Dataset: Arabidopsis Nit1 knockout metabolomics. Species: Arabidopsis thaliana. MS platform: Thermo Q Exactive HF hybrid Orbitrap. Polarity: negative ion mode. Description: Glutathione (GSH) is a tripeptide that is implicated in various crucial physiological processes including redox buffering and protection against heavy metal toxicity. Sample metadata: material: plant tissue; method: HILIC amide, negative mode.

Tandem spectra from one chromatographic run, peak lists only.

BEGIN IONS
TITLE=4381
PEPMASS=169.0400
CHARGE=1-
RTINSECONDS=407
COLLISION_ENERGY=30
169.0400 100
169.0047 1
169.0850 1
END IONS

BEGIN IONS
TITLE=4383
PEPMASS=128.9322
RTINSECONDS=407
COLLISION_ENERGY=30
85.0285 100
85.7037 94
97.3168 76
69.0888 75
END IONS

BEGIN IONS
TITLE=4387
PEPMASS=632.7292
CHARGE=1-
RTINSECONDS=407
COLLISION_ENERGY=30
128.9586 100
296.8824 17
212.9208 8
380.8448 2
END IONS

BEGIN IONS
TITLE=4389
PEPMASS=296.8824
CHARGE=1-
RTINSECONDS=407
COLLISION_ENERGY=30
128.9586 100
END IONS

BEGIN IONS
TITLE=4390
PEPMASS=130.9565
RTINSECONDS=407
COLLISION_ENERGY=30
91.4991 100
117.5876 100
80.3745 99
62.0096 98
67.3835 97
END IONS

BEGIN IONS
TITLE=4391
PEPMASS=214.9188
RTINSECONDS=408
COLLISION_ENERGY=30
128.9584 100
130.9562 92
83.4007 6
END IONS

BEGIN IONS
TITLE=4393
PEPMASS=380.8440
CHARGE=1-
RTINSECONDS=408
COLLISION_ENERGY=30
128.9586 100
212.9193 2
END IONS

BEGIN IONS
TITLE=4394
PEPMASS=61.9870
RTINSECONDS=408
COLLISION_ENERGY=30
61.9871 100
END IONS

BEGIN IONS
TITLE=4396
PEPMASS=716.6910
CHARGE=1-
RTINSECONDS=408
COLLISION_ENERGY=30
128.9586 100
296.8825 27
212.9206 9
380.8432 5
END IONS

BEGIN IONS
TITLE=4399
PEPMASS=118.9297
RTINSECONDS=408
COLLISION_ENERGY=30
115.2029 100
69.0168 92
END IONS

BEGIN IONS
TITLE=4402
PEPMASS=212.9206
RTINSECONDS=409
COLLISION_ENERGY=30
128.9586 100
END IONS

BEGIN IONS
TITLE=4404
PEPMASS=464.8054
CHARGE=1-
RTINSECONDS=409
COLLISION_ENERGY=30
128.9586 100
212.9207 4
296.8835 2
128.9350 1
END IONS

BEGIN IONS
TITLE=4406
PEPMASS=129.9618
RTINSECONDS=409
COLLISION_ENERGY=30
70.7585 100
97.8009 94
88.0150 93
113.3518 85
END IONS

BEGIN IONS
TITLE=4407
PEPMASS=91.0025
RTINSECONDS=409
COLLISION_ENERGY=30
70.9139 100
61.9781 88
88.9136 87
62.0312 87
78.1059 84
56.0660 84
64.9757 79
50.0226 78
54.0042 77
END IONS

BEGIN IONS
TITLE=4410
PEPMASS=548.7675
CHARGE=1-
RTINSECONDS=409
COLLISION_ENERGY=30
128.9585 100
296.8824 8
212.9208 7
128.9355 1
END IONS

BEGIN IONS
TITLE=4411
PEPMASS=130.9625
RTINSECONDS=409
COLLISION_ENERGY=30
96.4216 100
119.9079 94
50.7981 84
END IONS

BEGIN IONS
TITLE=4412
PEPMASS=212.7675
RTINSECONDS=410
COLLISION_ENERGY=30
128.9585 100
END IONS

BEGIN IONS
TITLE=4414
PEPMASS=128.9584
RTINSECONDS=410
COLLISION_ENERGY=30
97.8112 100
53.3987 89
122.9468 87
97.7854 81
END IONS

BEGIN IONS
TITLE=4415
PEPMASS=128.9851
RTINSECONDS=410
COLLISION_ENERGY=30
92.8844 100
82.9415 100
67.8826 99
86.0377 97
102.0421 94
116.8859 93
65.9670 91
120.9175 91
73.0912 91
110.0027 90
94.8624 88
52.9962 87
82.9248 85
107.0427 85
END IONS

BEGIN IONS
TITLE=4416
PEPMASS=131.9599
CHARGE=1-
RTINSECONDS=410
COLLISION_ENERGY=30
85.1799 100
97.3859 93
END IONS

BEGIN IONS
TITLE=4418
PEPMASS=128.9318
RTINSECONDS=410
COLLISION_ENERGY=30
50.9771 100
85.1982 99
END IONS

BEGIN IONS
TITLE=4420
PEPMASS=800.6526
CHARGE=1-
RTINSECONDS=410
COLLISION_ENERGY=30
128.9585 100
296.8825 33
380.8439 13
212.9206 9
213.9785 4
END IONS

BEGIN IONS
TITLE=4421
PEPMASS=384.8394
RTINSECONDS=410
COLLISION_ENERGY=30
128.9586 100
130.9565 74
57.2396 5
141.4163 5
128.4447 4
96.8599 4
51.1110 4
END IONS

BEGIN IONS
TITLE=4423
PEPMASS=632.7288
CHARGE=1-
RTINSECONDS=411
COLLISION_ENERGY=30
128.9586 100
296.8828 12
212.9210 7
213.2201 3
128.9350 1
380.8446 1
END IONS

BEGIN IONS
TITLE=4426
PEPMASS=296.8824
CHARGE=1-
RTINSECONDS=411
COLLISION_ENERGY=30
128.9586 100
128.9810 1
END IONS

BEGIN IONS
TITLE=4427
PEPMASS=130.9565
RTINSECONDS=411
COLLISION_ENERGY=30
60.9184 100
107.2580 94
89.7800 90
END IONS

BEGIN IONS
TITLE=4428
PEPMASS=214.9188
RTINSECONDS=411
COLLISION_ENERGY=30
128.9586 100
130.9562 83
160.2105 3
END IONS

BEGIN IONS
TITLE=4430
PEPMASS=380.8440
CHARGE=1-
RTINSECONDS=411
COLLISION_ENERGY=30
128.9585 100
212.9207 1
END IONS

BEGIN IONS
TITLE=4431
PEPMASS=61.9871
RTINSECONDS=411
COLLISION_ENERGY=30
61.9871 100
END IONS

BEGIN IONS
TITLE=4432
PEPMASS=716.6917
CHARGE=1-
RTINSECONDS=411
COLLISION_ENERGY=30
128.9585 100
296.8826 21
212.9206 7
380.8458 3
215.1480 2
128.9355 1
END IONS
